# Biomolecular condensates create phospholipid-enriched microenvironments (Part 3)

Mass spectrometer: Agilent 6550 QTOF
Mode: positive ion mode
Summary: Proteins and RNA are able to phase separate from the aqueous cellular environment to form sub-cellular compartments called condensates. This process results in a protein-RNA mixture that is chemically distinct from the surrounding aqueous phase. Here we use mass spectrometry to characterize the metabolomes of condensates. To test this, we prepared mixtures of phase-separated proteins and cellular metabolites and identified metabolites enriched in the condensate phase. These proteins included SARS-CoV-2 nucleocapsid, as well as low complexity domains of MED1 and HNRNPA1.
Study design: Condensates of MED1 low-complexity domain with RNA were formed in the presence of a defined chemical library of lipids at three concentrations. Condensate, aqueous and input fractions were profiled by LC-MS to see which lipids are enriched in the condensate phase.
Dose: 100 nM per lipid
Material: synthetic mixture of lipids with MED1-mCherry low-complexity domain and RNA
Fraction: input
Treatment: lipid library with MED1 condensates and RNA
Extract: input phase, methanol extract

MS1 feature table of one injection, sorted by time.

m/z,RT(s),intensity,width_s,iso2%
201.088,1607,1.7e4,55,-
227.129,1607,1.4e4,55,-
181.160,1607,1.3e4,55,-
179.143,1607,1.2e4,56,-
99.045,1607,1.0e4,51,-
205.121,1607,9.6e3,12,-
323.135,1608,3.4e4,55,-
323.186,1608,2.6e4,58,-
132.066,1608,1.8e4,58,-
211.099,1608,1.7e4,58,-
269.209,1608,1.1e4,19,-
174.077,1609,4.1e4,58,-
197.082,1609,2.3e4,55,-
171.102,1609,1.8e4,58,-
247.095,1609,1.2e4,55,-
97.065,1609,1.1e4,9,-
207.139,1609,9.1e3,16,-
341.198,1610,2.4e4,58,-
95.086,1610,2.1e4,58,-
109.102,1610,1.8e4,58,-
210.122,1610,1.8e4,55,-
143.081,1610,1.1e4,55,-
170.090,1610,1.0e4,19,-
297.226,1610,8.8e3,5,-
306.131,1611,2.4e4,55,-
267.195,1611,2.1e4,58,-
259.197,1611,1.8e4,22,-
127.076,1611,1.8e4,59,-
195.175,1611,1.3e4,55,-
141.092,1612,3.8e4,59,-
163.076,1612,2.5e4,58,-
175.112,1612,1.8e4,58,-
247.227,1612,1.6e4,59,-
261.236,1613,1.6e4,9,-
283.196,1614,4.0e4,8,-
267.118,1614,4.0e4,8,-
323.129,1614,3.3e4,8,-
331.048,1614,3.1e4,8,-
303.194,1614,1.9e4,8,-
127.070,1614,1.7e4,8,-
352.227,1614,1.6e4,8,-
123.038,1614,1.4e4,8,-
292.192,1614,1.3e4,8,-
242.169,1614,1.3e4,8,-
254.141,1614,1.2e4,8,-
275.230,1614,1.2e4,8,-
195.168,1614,1.2e4,8,-
371.254,1614,1.2e4,8,-
275.159,1614,1.1e4,8,-
189.089,1615,2.7e4,57,-
173.090,1615,1.4e4,76,-
109.065,1615,1.3e4,58,-
249.147,1615,1.3e4,58,-
241.146,1615,9.9e3,16,-
249.179,1616,3.8e4,8,-
163.069,1616,2.3e4,8,-
171.132,1616,1.9e4,8,-
365.161,1616,1.4e4,8,-
167.100,1616,1.3e4,8,-
264.236,1616,1.1e4,8,-
241.139,1616,1.1e4,7,-
233.148,1616,1.1e4,8,-
111.075,1616,1.0e4,8,-
199.091,1616,9.8e3,8,-
339.219,1616,9.8e3,8,-
133.045,1616,9.5e3,7,-
261.179,1616,8.8e3,8,-
177.082,1617,4.0e4,8,-
224.122,1617,3.2e4,8,-
285.164,1617,2.9e4,8,-
205.080,1617,2.4e4,8,-
306.124,1617,2.3e4,8,-
181.044,1617,2.2e4,8,-
299.156,1617,2.2e4,8,-
187.090,1617,2.2e4,8,-
270.200,1617,1.8e4,8,-
195.131,1617,1.7e4,8,-
214.084,1617,1.7e4,8,-
207.168,1617,1.7e4,8,-
211.092,1617,1.6e4,8,-
155.100,1617,1.6e4,8,-
109.095,1617,1.6e4,8,-
247.219,1617,1.5e4,8,-
358.218,1617,1.5e4,8,-
181.116,1617,1.4e4,8,-
240.161,1617,1.4e4,8,-
211.126,1617,1.3e4,8,-
217.115,1617,1.3e4,8,-
275.249,1617,1.2e4,5,-
278.258,1617,1.0e4,8,-
143.074,1617,9.9e3,8,-
170.083,1617,9.3e3,8,-
204.108,1619,3.5e4,8,-
195.096,1619,3.2e4,8,-
137.054,1619,2.7e4,8,-
227.194,1619,2.6e4,8,-
342.221,1619,2.5e4,8,-
189.082,1619,2.4e4,8,-
291.260,1619,2.4e4,8,-
267.188,1619,2.1e4,8,-
219.097,1619,1.9e4,7,-
199.163,1619,1.9e4,8,-
210.115,1619,1.6e4,8,-
213.107,1619,1.6e4,8,-
280.157,1619,1.4e4,8,-
179.137,1619,1.2e4,8,-
181.153,1619,1.1e4,8,-
211.198,1619,1.0e4,7,-
137.090,1619,9.8e3,8,-
247.163,1619,9.1e3,7,-
322.232,1620,2.6e4,8,-
282.273,1620,2.4e4,8,-
205.153,1620,2.2e4,8,-
95.080,1620,2.0e4,8,-
121.045,1620,9.7e3,8,-
249.222,1623,3.8e4,7,-
331.056,1623,2.7e4,7,-
227.161,1623,2.6e4,7,-
220.143,1623,2.5e4,7,-
310.125,1623,1.9e4,7,-
211.099,1623,1.6e4,7,-
258.178,1623,1.4e4,7,-
253.178,1623,1.3e4,7,-
340.216,1623,1.3e4,7,-
281.176,1623,1.2e4,7,-
245.190,1623,1.1e4,7,-
217.122,1623,1.1e4,7,-
99.045,1623,1.1e4,7,-
275.257,1623,1.1e4,7,-
229.180,1623,1.0e4,7,-
233.155,1623,9.6e3,7,-
253.246,1623,9.3e3,7,-
313.148,1623,9.3e3,7,-
215.129,1624,4.1e4,7,-
283.203,1624,3.9e4,7,-
155.071,1624,3.4e4,7,-
163.040,1624,3.3e4,7,-
261.110,1624,3.2e4,7,-
204.115,1624,3.2e4,7,-
137.061,1624,2.8e4,7,-
313.194,1624,2.7e4,7,-
342.227,1624,2.6e4,7,-
138.092,1624,2.5e4,7,-
291.267,1624,2.4e4,7,-
306.131,1624,2.2e4,7,-
267.195,1624,2.0e4,7,-
420.333,1624,1.9e4,7,-
214.091,1624,1.7e4,7,-
289.249,1624,1.7e4,7,-
223.126,1624,1.7e4,7,-
179.072,1624,1.6e4,7,-
109.102,1624,1.5e4,7,-
287.237,1624,1.5e4,7,-
233.191,1624,1.3e4,7,-
261.222,1624,1.3e4,7,-
242.176,1624,1.2e4,7,-
211.170,1624,1.2e4,7,-
266.184,1624,1.2e4,7,-
195.175,1624,1.2e4,7,-
232.156,1624,1.1e4,7,-
197.119,1624,1.1e4,7,-
211.206,1624,1.1e4,7,-
111.081,1624,1.1e4,6,-
339.226,1624,1.0e4,7,-
179.144,1624,9.8e3,7,-
143.108,1624,9.3e3,7,-
177.089,1626,4.1e4,7,-
269.175,1626,4.0e4,7,-
346.011,1626,3.6e4,7,-
219.174,1626,3.1e4,7,-
203.141,1626,2.4e4,7,-
213.149,1626,2.2e4,7,-
341.198,1626,2.1e4,7,-
199.170,1626,2.0e4,7,-
269.248,1626,1.9e4,7,-
132.066,1626,1.7e4,7,-
195.138,1626,1.7e4,7,-
201.089,1626,1.6e4,7,-
261.243,1626,1.6e4,7,-
240.168,1626,1.4e4,7,-
280.164,1626,1.4e4,7,-
173.090,1626,1.3e4,7,-
273.221,1626,1.2e4,7,-
254.148,1626,1.2e4,7,-
181.160,1626,1.1e4,7,-
143.082,1626,1.1e4,7,-
275.165,1626,1.1e4,7,-
275.237,1626,1.1e4,7,-
250.114,1626,1.0e4,7,-
247.170,1626,9.8e3,6,-
269.209,1626,9.7e3,6,-
270.144,1626,9.7e3,7,-
190.108,1626,9.0e3,6,-
46.065,1627,2.3e4,7,-
213.186,1627,1.9e4,7,-
333.168,1627,1.9e4,7,-
236.098,1627,1.8e4,7,-
171.139,1627,1.7e4,7,-
259.198,1627,1.6e4,7,-
181.123,1627,1.4e4,7,-
